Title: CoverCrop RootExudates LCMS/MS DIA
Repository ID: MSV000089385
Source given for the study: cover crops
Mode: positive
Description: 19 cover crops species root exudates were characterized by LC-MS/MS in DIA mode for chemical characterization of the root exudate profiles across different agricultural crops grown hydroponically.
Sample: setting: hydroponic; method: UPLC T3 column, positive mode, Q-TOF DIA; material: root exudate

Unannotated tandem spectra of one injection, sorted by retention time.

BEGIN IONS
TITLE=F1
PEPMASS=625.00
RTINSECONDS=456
160.0760 57
236.1439 56
243.0921 26
252.1754 37
254.1906 32
256.2067 66
257.1071 26
259.0877 32
268.2065 29
272.2377 23
284.2374 26
286.2535 39
288.2688 25
298.2538 30
300.2691 81
302.2848 49
312.2690 100
313.2723 23
END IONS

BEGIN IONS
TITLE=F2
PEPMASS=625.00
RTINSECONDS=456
160.0762 58
236.1440 49
243.0923 48
252.1756 30
254.1908 38
256.0998 25
256.2065 89
257.1074 41
259.0872 31
268.2064 34
272.2376 26
284.2378 28
286.2534 39
288.2688 24
298.2539 30
300.2688 70
302.2845 40
312.2692 100
END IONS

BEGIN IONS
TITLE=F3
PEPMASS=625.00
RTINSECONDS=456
160.0758 49
199.1357 19
236.1435 29
243.0920 50
252.1752 20
254.1907 36
256.0995 24
256.2061 85
257.1069 37
268.2062 32
272.2377 23
284.2378 24
286.2532 31
298.2531 25
300.2687 52
302.2846 20
312.2689 100
313.2720 22
END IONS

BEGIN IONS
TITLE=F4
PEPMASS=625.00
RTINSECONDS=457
160.0761 41
199.1355 16
236.1439 16
243.0923 37
252.1753 15
254.1910 36
256.0999 16
256.2063 68
257.1070 28
268.2068 31
272.2376 18
284.2375 20
286.2535 25
288.2686 15
298.2533 20
300.2691 42
312.2691 100
313.2724 22
END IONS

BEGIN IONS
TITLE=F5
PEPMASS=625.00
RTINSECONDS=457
160.0761 44
199.1365 15
243.0929 27
252.1758 16
254.1911 53
256.1004 14
256.2065 66
257.1071 22
266.1905 12
268.2067 33
272.2380 19
284.2379 22
286.2538 27
288.2687 17
298.2535 22
300.2690 47
312.2693 100
313.2726 23
END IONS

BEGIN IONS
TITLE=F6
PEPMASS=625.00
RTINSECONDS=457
160.0761 53
199.1354 16
243.0924 19
252.1753 19
254.1908 100
255.1940 22
256.2063 67
257.1070 19
266.1906 18
268.2067 38
272.2380 24
284.2380 29
286.2533 34
288.2690 23
298.2533 27
300.2690 62
312.2689 91
313.2721 20
END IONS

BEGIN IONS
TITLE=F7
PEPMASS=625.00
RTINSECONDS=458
160.0760 38
242.1904 11
252.1750 14
254.1908 100
255.1939 21
256.2061 41
257.1067 10
266.1904 18
268.2063 23
270.2216 12
272.2373 17
284.2375 20
286.2532 25
288.2692 16
298.2533 19
300.2690 48
312.2690 41
501.2073 10
END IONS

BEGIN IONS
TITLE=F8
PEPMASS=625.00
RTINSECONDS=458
160.0760 32
242.1907 11
252.1750 12
254.1908 100
255.1940 20
256.2060 28
266.1907 23
268.2061 18
270.2213 10
272.2375 14
284.2379 16
286.2531 22
288.2682 14
298.2532 17
300.2690 41
302.2840 12
312.2687 20
314.2844 10
END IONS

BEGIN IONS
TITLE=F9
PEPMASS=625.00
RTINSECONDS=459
160.0760 34
242.1908 13
252.1751 13
254.1907 100
255.1940 19
256.2058 26
266.1909 33
268.2064 20
270.2221 10
272.2377 14
284.2377 16
286.2532 22
288.2685 14
298.2540 17
300.2690 46
302.2836 16
312.2687 16
611.3036 10
END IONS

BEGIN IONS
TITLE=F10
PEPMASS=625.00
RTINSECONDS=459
160.0763 41
222.1280 18
242.1906 16
252.1755 17
254.1912 100
255.1941 19
256.2065 26
266.1913 51
268.2066 34
272.2381 19
284.2377 20
286.2536 27
288.2689 18
298.2534 20
300.2694 64
301.2730 14
302.2842 18
312.2696 19
END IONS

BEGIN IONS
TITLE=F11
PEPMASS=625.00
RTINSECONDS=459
160.0759 59
222.1283 37
242.1904 21
252.1752 23
254.1910 97
256.2060 26
266.1910 69
268.2066 68
272.2376 29
282.2223 17
284.2377 29
286.2534 39
288.2685 25
298.2534 30
300.2693 100
301.2725 20
302.2842 22
312.2689 22
END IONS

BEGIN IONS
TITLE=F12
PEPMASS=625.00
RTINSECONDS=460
160.0761 61
222.1284 51
252.1755 26
254.1910 62
256.2062 21
266.1909 64
268.2066 100
269.2097 21
272.2373 30
284.2378 31
286.2532 40
288.2686 27
298.2534 31
300.2690 97
301.2728 22
302.2842 20
312.2693 24
314.2844 34
END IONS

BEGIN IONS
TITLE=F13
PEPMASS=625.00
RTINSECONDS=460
160.0762 52
207.1047 15
222.1281 51
252.1756 21
254.1908 36
266.1906 44
268.2064 100
269.2096 20
270.2210 15
272.2375 24
284.2378 25
286.2537 33
288.2690 22
298.2531 25
300.2689 74
301.2722 15
312.2690 20
314.2846 56
END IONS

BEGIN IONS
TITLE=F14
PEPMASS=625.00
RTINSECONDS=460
160.0761 56
207.1039 15
222.1281 54
252.1750 18
254.1905 31
266.1907 37
268.2063 100
269.2097 21
272.2372 21
284.2376 26
286.2531 31
288.2683 22
298.2530 25
300.2688 67
301.2722 14
312.2686 17
314.2843 79
315.2878 18
END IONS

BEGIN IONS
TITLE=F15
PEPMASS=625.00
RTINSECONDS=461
160.0760 62
207.1037 17
222.1282 57
252.1752 20
254.1910 34
256.2062 16
266.1907 34
268.2065 100
269.2096 19
272.2374 22
284.2376 27
286.2532 34
288.2687 23
298.2534 27
300.2689 67
312.2691 22
314.2845 82
315.2878 17
END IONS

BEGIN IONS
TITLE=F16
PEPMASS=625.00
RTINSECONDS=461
160.0760 80
207.1041 20
222.1283 68
223.1318 16
252.1749 24
254.1911 38
256.2061 20
266.1911 34
268.2066 100
269.2098 21
272.2377 27
284.2379 31
286.2536 37
288.2686 27
298.2534 32
300.2688 79
312.2690 24
314.2845 65
END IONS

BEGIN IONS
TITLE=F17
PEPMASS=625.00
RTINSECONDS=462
160.0761 94
207.1046 25
222.1282 84
223.1321 20
252.1753 32
254.1910 42
256.2064 29
266.1912 37
268.2065 100
269.2094 21
272.2376 28
284.2379 33
286.2532 42
288.2688 32
298.2534 33
300.2693 83
312.2692 26
314.2848 38
END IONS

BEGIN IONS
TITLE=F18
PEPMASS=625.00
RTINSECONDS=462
160.0761 100
207.1043 30
222.1283 100
223.1326 23
252.1752 30
254.1909 43
256.2065 40
266.1909 36
268.2066 89
272.2377 34
284.2379 36
286.2534 44
288.2687 35
298.2536 37
300.2691 88
312.2691 28
314.2845 31
329.1364 29
END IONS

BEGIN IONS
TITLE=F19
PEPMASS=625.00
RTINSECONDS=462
160.0761 88
207.1043 34
222.1283 100
254.1905 43
256.2065 51
266.1910 34
268.2065 69
272.2377 29
284.2378 35
286.2531 44
288.2687 37
298.2539 36
300.2690 83
302.2845 25
312.2687 27
314.2846 50
329.1363 56
343.1062 26
END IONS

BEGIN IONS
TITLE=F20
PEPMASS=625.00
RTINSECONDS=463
160.0762 83
207.1040 38
222.1283 94
254.1909 47
256.2067 64
266.1910 33
268.2065 59
272.2378 28
284.2377 35
286.2534 48
288.2694 39
298.2533 33
300.2692 88
302.2843 34
312.2693 29
314.2849 100
329.1366 81
343.1062 48
END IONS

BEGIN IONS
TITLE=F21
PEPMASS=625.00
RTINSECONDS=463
160.0760 52
207.1043 26
222.1279 55
254.1908 35
256.2062 47
266.1906 23
268.2062 39
284.2375 24
286.2530 32
288.2688 23
298.2534 23
300.2690 60
302.2840 26
312.2691 19
314.2845 100
315.2877 22
329.1362 64
343.1058 43
END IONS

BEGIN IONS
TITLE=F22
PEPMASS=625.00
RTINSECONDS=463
160.0760 48
207.1040 21
222.1281 44
236.1436 20
242.1910 21
254.1907 37
256.2063 44
266.1912 23
268.2065 35
284.2373 24
286.2531 30
288.2689 23
298.2536 21
300.2691 56
314.2846 100
315.2878 21
329.1365 56
343.1059 37
END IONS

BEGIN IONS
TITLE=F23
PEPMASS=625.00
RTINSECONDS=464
160.0762 67
222.1280 47
236.1440 29
242.1909 29
254.1907 50
256.2065 52
266.1909 30
268.2063 44
284.2376 33
286.2534 37
288.2693 26
298.2537 28
300.2688 72
312.2693 26
314.2845 100
329.1366 54
343.1066 36
399.1998 26
END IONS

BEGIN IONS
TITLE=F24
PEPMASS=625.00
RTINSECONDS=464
160.0761 89
222.1278 48
236.1436 40
242.1906 36
254.1907 65
256.2059 53
266.1908 41
268.2067 62
272.2372 31
284.2381 49
286.2531 48
288.2692 34
298.2535 41
300.2691 100
312.2686 42
314.2846 83
329.1364 49
399.1995 55
END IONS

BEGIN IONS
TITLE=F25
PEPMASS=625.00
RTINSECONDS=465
160.0760 86
222.1277 27
236.1439 33
242.1908 28
254.1910 60
256.2061 36
266.1904 38
268.2065 59
268.2637 32
272.2378 33
284.2379 45
286.2533 46
288.2687 33
298.2539 41
300.2690 100
312.2690 57
314.2844 38
399.1991 66
END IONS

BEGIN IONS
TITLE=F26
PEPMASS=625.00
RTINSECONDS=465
160.0760 88
236.1442 28
242.1913 22
254.1911 56
256.2064 31
266.1913 40
268.2061 56
268.2639 50
272.2379 31
284.2376 49
286.2530 50
288.2690 32
298.2534 41
300.2693 100
302.2883 28
312.2689 65
314.2839 36
399.1992 57
END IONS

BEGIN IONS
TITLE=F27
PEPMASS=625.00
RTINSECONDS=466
160.0763 93
236.1436 23
242.1902 21
254.1906 53
256.2061 30
266.1907 40
268.2067 55
268.2637 49
272.2377 34
284.2376 44
286.2532 52
288.2690 33
298.2533 42
300.2692 100
302.2944 48
312.2690 64
314.2843 42
399.1991 36
END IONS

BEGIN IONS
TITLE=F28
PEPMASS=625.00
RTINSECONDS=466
160.0761 94
242.1909 23
254.1911 52
256.2059 26
266.1906 37
268.2063 48
268.2636 34
272.2378 39
280.2068 22
284.2378 46
286.2534 49
288.2695 32
298.2534 41
300.2686 100
302.2997 58
312.2690 65
314.2840 42
399.1989 25
END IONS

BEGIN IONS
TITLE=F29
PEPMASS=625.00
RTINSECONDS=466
160.0759 96
242.1904 28
254.1908 50
256.2064 26
266.1911 32
268.2063 47
272.2375 46
280.2061 22
284.2379 45
286.2534 46
288.2692 30
298.2530 42
300.2690 100
302.3006 55
312.2690 64
314.2842 39
356.1287 30
402.1700 58
END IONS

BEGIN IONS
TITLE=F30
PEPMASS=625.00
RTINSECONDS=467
160.0760 100
236.1443 25
242.1908 27
252.1752 25
254.1908 47
266.1914 31
268.2063 42
272.2381 50
284.2375 45
286.2531 46
288.2687 32
298.2530 39
300.2690 99
302.2989 38
312.2691 75
314.2843 37
356.1285 48
402.1702 92
END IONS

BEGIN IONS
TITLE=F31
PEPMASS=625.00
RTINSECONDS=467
160.0759 98
242.1906 29
252.1751 33
254.1908 49
266.1907 27
268.2066 40
272.2372 43
284.2372 46
286.2531 41
288.2689 31
298.2532 37
300.2691 99
302.2936 28
312.2687 89
314.2841 34
356.1282 50
402.1699 100
403.1738 27
END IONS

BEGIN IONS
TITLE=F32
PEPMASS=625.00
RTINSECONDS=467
160.0759 100
236.1427 24
242.1902 25
252.1750 33
254.1909 49
256.2057 25
266.1906 24
268.2061 37
272.2375 37
284.2378 49
286.2527 41
288.2683 31
298.2530 36
300.2687 98
312.2686 96
314.2836 32
356.1282 39
402.1698 79
END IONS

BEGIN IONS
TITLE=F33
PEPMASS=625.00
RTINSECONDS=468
160.0760 99
236.1435 22
242.1911 25
252.1752 32
254.1911 52
256.2060 27
266.1906 26
268.2066 39
272.2377 35
284.2372 48
286.2532 40
288.2691 31
298.2531 34
300.2689 100
312.2689 92
314.2843 35
356.1291 24
402.1699 47
END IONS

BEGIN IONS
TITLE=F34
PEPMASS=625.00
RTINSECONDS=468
160.0760 96
222.1275 21
242.1908 21
252.1749 26
254.1917 57
256.2061 27
257.1061 21
266.1908 26
268.2065 40
272.2377 33
284.2378 46
286.2530 40
288.2690 32
298.2530 35
300.2689 100
302.2848 22
312.2687 75
314.2838 35
END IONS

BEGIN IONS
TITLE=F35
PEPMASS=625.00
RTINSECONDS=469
160.0760 93
222.1271 24
252.1759 25
254.1911 59
256.2062 28
266.1909 28
268.2062 42
270.2217 21
272.2378 35
284.2380 47
286.2532 41
288.2689 31
298.2533 38
300.2690 100
302.2838 29
312.2688 60
314.2843 47
539.2094 24
END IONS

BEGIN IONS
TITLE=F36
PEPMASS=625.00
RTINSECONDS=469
160.0759 100
254.1915 59
256.2061 31
266.1903 31
268.2067 43
272.2383 34
273.1029 25
284.2378 47
286.2528 40
288.2688 29
298.2533 39
300.2691 99
302.2846 35
312.2689 58
314.2843 83
399.1616 31
430.1785 41
539.2101 32
END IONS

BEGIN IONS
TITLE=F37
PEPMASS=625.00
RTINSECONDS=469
160.0759 76
254.1908 38
256.2060 28
266.1905 26
268.2061 34
272.2373 24
284.2373 35
286.2529 30
288.2688 21
298.2527 31
300.2688 71
302.2845 25
312.2685 49
314.2841 100
315.2875 22
399.1594 24
430.1780 30
539.2101 20
END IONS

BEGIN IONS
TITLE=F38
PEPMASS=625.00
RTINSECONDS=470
160.0758 54
254.1908 24
256.2060 22
266.1903 18
268.2060 22
272.2373 14
280.2055 13
284.2371 26
286.2526 20
288.2686 13
298.2531 21
300.2685 47
302.2843 16
312.2687 49
314.2841 100
315.2874 22
399.1598 13
430.1785 15
END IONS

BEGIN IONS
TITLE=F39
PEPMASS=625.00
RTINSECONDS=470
160.0757 46
254.1905 20
256.2062 23
266.1901 14
268.2060 22
272.2375 13
280.2056 11
282.2225 11
284.2376 23
286.2530 20
288.2687 13
298.2524 18
300.2688 43
302.2839 14
312.2686 65
313.2722 15
314.2842 100
315.2876 21
END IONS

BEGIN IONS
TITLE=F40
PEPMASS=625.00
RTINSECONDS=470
160.0761 53
254.1908 20
256.2063 29
266.1908 16
268.2062 24
270.2218 13
272.2376 14
284.2378 26
286.2533 22
288.2689 14
298.2533 19
300.2691 44
302.2841 14
312.2691 100
313.2722 23
314.2845 92
315.2886 19
319.1883 15
END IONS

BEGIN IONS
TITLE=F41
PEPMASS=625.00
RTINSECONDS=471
160.0759 44
254.1908 18
256.2063 26
266.1902 15
268.2062 23
270.2213 12
272.2374 13
284.2371 24
286.2528 21
288.2685 14
298.2527 17
300.2685 38
302.2847 11
312.2688 100
313.2718 22
314.2837 59
315.2873 11
319.1881 14
END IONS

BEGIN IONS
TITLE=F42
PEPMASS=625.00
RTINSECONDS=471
160.0762 49
254.1907 20
256.2060 26
266.1905 16
268.2060 25
270.2221 12
272.2375 14
282.2220 10
284.2375 27
286.2531 23
288.2681 14
298.2527 17
300.2689 39
302.2838 12
312.2690 100
313.2723 21
314.2843 45
319.1880 11
END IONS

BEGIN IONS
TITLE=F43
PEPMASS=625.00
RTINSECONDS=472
160.0762 67
254.1910 26
256.2061 31
257.1064 12
266.1910 23
268.2058 31
270.2215 15
272.2373 20
282.2216 13
284.2373 33
286.2529 32
288.2683 19
298.2531 24
300.2686 52
302.2834 16
312.2687 100
313.2715 20
314.2841 52
END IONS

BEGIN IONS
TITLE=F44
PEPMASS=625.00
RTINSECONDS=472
84.9599 17
160.0761 87
236.1436 17
254.1907 32
256.2064 38
266.1917 34
268.2069 41
270.2227 16
272.2383 25
284.2384 45
286.2540 40
288.2702 23
298.2540 29
300.2692 68
302.2851 22
312.2696 100
313.2737 21
314.2849 79
END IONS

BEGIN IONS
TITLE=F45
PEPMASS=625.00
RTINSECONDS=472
160.0759 89
236.1435 24
254.1904 30
256.2060 31
266.1903 35
268.2059 40
272.2372 26
284.2374 40
286.2529 40
288.2686 25
298.2528 31
300.2690 73
302.2838 22
312.2686 87
313.2721 20
314.2841 100
315.2875 22
609.1570 21
END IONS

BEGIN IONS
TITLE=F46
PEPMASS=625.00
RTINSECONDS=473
160.0757 76
236.1436 27
254.1904 22
256.2060 23
266.1905 30
268.2059 34
272.2378 23
284.2375 32
286.2526 30
288.2687 21
298.2529 28
300.2687 63
302.2839 18
312.2685 75
314.2841 100
315.2875 20
563.3753 20
609.1573 22
END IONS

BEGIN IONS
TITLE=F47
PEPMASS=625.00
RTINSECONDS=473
160.0758 80
221.1198 18
236.1434 39
254.1904 25
256.2058 23
266.1904 28
268.2059 35
272.2378 23
284.2373 35
286.2527 34
288.2684 22
298.2528 31
300.2686 68
312.2684 74
314.2842 100
315.2874 21
563.3754 27
609.1577 29
END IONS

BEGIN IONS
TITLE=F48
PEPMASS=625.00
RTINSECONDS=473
160.0757 98
221.1200 28
236.1434 65
242.1905 24
254.1901 32
256.2062 29
266.1909 31
268.2060 44
272.2368 28
284.2373 38
286.2530 40
298.2526 36
300.2687 78
312.2686 78
314.2842 100
500.1989 24
563.3757 40
609.1579 43
END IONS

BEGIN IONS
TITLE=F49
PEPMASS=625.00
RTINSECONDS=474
160.0760 100
221.1206 42
236.1437 91
254.1908 40
256.2060 32
266.1903 28
268.2060 45
272.2377 27
284.2371 45
286.2532 44
298.2530 40
300.2687 77
312.2685 59
314.2842 79
409.1811 30
500.1989 43
563.3752 50
609.1577 49
END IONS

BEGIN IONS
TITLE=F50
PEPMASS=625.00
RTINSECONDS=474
160.0759 96
221.1200 45
236.1437 100
254.1906 43
256.2060 31
268.2061 39
272.2378 26
284.2377 41
286.2533 42
288.2689 25
298.2535 38
300.2694 75
312.2689 43
314.2846 69
409.1808 32
500.1993 44
563.3766 60
609.1577 40
END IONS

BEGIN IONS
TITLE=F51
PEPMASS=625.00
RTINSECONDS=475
160.0759 85
221.1199 42
236.1435 100
254.1906 44
256.2060 34
268.2059 34
270.2217 24
272.2368 23
284.2375 37
286.2529 36
298.2533 37
300.2687 66
312.2686 34
314.2842 63
409.1807 25
500.1994 32
563.3759 68
609.1582 32
END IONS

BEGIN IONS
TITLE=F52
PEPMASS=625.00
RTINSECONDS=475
160.0758 100
221.1196 40
236.1437 97
254.1906 59
256.2056 38
268.2055 35
270.2210 26
272.2370 26
284.2377 42
286.2529 35
298.2526 39
300.2686 79
302.2841 26
312.2683 35
314.2841 77
563.3756 91
569.1989 26
609.1580 34
END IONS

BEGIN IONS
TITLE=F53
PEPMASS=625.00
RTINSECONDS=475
160.0761 98
221.1203 30
236.1437 69
254.1907 56
256.2063 37
268.2064 36
270.2220 26
272.2376 27
284.2375 37
286.2534 32
298.2535 34
300.2688 69
302.2837 25
312.2691 32
314.2841 76
563.3763 100
564.3798 28
609.1581 26
END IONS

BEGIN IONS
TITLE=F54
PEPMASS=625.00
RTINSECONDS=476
160.0760 85
236.1437 38
242.1544 35
254.1910 48
256.2059 32
268.2064 34
272.2376 23
284.2382 31
286.2531 31
288.2688 20
298.2534 29
300.2689 60
302.2843 25
312.2690 28
314.2845 77
489.3025 21
563.3766 100
564.3798 28
END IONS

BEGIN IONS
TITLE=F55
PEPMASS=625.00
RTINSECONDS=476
160.0758 73
200.1071 22
236.1434 23
242.1545 55
254.1904 35
256.2063 26
268.2061 35
272.2374 18
284.2375 27
286.2529 28
298.2532 26
300.2692 50
302.2841 23
312.2690 24
314.2843 75
489.3027 22
563.3766 100
564.3800 27
END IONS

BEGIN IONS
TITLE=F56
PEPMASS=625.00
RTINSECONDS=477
160.0760 66
200.1074 24
236.1436 18
242.1545 62
254.1904 31
256.2058 22
268.2060 42
284.2375 27
286.2528 26
298.2526 22
300.2687 47
302.2839 20
312.2687 23
314.2844 71
409.1825 19
489.3029 24
563.3764 100
564.3785 27
END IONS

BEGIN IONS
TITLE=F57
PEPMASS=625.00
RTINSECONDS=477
160.0760 63
200.1068 19
236.1430 16
242.1547 52
254.1904 28
256.2057 19
268.2060 52
284.2373 27
286.2531 24
298.2527 23
300.2686 43
302.2841 20
312.2684 21
314.2843 62
409.1826 18
489.3025 26
563.3760 100
564.3789 27
END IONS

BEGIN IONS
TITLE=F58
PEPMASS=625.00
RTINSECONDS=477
160.0759 61
242.1549 33
242.1906 16
254.1902 25
256.2059 18
266.1894 15
268.2061 61
270.3154 17
284.2372 27
286.2528 22
298.2532 24
300.2684 37
302.2844 17
312.2686 20
314.2843 51
489.3032 29
563.3762 100
564.3795 28
END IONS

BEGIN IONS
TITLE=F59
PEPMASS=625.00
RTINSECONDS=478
160.0758 59
207.0655 16
242.1906 19
254.1900 26
256.2060 19
268.2062 69
270.3154 16
284.2373 27
286.2526 20
298.2533 23
300.2688 36
302.2842 17
312.2683 18
314.2841 47
489.3039 32
563.3760 100
564.3798 29
601.1315 24
END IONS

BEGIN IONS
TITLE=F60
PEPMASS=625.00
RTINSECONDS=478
149.0238 19
160.0761 60
207.0661 23
242.1906 24
254.1907 26
256.2061 21
268.2066 68
284.2375 27
286.2530 20
298.2536 23
300.2693 34
302.2848 17
312.2686 19
314.2850 44
489.3039 32
563.3770 100
564.3801 29
601.1321 48
END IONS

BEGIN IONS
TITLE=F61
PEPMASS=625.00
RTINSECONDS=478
149.0239 29
160.0761 60
207.0659 37
229.0478 26
242.1908 24
254.1907 32
256.2059 26
268.2064 62
284.2375 27
298.2531 23
300.2689 33
314.2842 47
411.1998 27
489.3036 34
563.3762 100
564.3795 27
601.1317 76
602.1349 25
END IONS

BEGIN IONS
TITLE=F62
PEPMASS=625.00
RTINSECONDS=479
149.0237 36
160.0761 50
207.0656 43
229.0478 30
242.1906 18
254.1911 38
256.2062 27
268.2064 46
284.2376 23
298.2534 19
300.2690 29
314.2848 43
411.1996 33
489.3037 29
563.3766 82
564.3795 23
601.1317 100
602.1354 31
END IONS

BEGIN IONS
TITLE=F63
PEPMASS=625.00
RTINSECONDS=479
149.0236 33
160.0760 39
207.0656 42
229.0474 27
254.1908 36
256.2061 26
268.2065 31
284.2377 18
298.2534 15
300.2686 20
314.2846 38
411.1989 26
437.1939 29
489.3033 23
563.3759 59
564.3799 17
601.1314 100
602.1353 31
END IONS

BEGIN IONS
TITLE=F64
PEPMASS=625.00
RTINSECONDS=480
119.0859 31
149.0236 33
160.0759 39
207.0657 41
229.0476 25
254.1909 44
256.2062 32
268.2061 32
284.2378 18
300.2694 19
314.2844 37
411.1993 22
437.1940 83
438.1971 21
489.3028 19
563.3766 54
601.1316 100
602.1349 32
END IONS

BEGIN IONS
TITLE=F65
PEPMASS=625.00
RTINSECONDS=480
119.0859 38
149.0238 19
160.0761 29
207.0658 26
229.0481 15
254.1909 36
256.2065 28
268.2067 30
284.2376 12
300.2691 14
314.2849 25
326.2844 13
437.1939 100
438.1974 25
489.3039 12
563.3773 33
601.1321 60
602.1357 18
END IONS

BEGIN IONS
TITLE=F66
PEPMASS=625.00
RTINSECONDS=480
119.0859 39
149.0238 11
160.0761 22
207.0661 16
254.1909 34
256.2065 25
268.2065 31
284.2378 10
286.2533 9
298.2534 8
300.2690 11
314.2847 18
326.2848 10
437.1938 100
438.1971 25
563.3765 22
601.1319 35
602.1352 10
END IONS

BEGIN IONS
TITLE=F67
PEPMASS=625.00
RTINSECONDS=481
119.0861 38
160.0761 25
207.0659 12
254.1911 46
255.1931 10
256.2062 27
268.2066 39
284.2379 11
286.2531 10
298.2533 10
300.2688 13
314.2848 19
326.2848 8
411.1991 10
437.1938 100
438.1974 25
563.3770 20
601.1318 26
END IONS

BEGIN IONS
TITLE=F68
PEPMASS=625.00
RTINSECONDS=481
119.0860 38
160.0762 39
236.1440 14
254.1911 81
255.1934 17
256.2061 35
268.2064 58
284.2372 16
286.2534 14
298.2530 14
300.2692 21
312.2699 12
314.2845 27
411.1996 18
437.1938 100
438.1971 25
563.3770 26
601.1319 20
END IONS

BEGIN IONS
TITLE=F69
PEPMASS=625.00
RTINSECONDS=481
119.0861 22
160.0763 45
236.1439 23
254.1910 100
255.1934 21
256.2062 30
266.1908 13
268.2066 57
284.2376 17
286.2531 16
298.2535 16
300.2693 25
312.2696 14
314.2849 32
411.1998 26
437.1943 58
438.1986 14
563.3776 23
END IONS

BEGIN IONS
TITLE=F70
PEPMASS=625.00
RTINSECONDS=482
160.0760 53
221.1200 13
222.1273 13
236.1436 34
254.1912 100
255.1930 21
256.2060 25
266.1901 13
268.2067 48
284.2377 18
286.2538 17
298.2534 17
300.2688 25
312.2691 14
314.2853 35
411.1995 35
437.1945 24
563.3770 20
END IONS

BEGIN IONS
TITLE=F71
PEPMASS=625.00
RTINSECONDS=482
160.0761 72
221.1197 19
222.1271 22
236.1429 56
254.1910 100
255.1928 20
256.2061 26
266.1904 17
268.2064 51
284.2375 22
286.2533 22
298.2535 21
300.2690 31
314.2846 47
316.3003 22
359.1002 17
411.1993 50
563.3760 18
END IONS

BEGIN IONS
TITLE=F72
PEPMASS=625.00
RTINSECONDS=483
160.0760 100
221.1188 21
222.1279 32
236.1428 80
254.1911 99
255.1946 20
256.2064 35
266.1912 22
268.2071 64
284.2381 25
286.2532 28
298.2537 25
300.2703 36
312.2697 20
314.2852 65
316.3008 33
359.1017 19
411.2006 61
END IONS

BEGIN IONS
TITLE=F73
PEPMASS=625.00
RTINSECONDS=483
160.0761 100
221.1190 28
222.1277 37
236.1423 79
254.1911 92
255.1933 21
256.2065 43
257.1069 21
268.2065 71
284.2379 29
286.2531 31
298.2537 26
300.2713 38
302.2848 21
312.2688 21
314.2848 74
316.3000 32
411.1994 49
END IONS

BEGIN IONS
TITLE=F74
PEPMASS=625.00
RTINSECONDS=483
160.0757 87
221.1195 25
222.1275 37
236.1428 70
254.1906 100
255.1930 22
256.2061 47
257.1070 21
268.2066 77
284.2373 29
286.2532 34
298.2535 25
300.2736 42
302.2842 19
312.2686 19
314.2844 66
316.2994 21
411.1992 30
END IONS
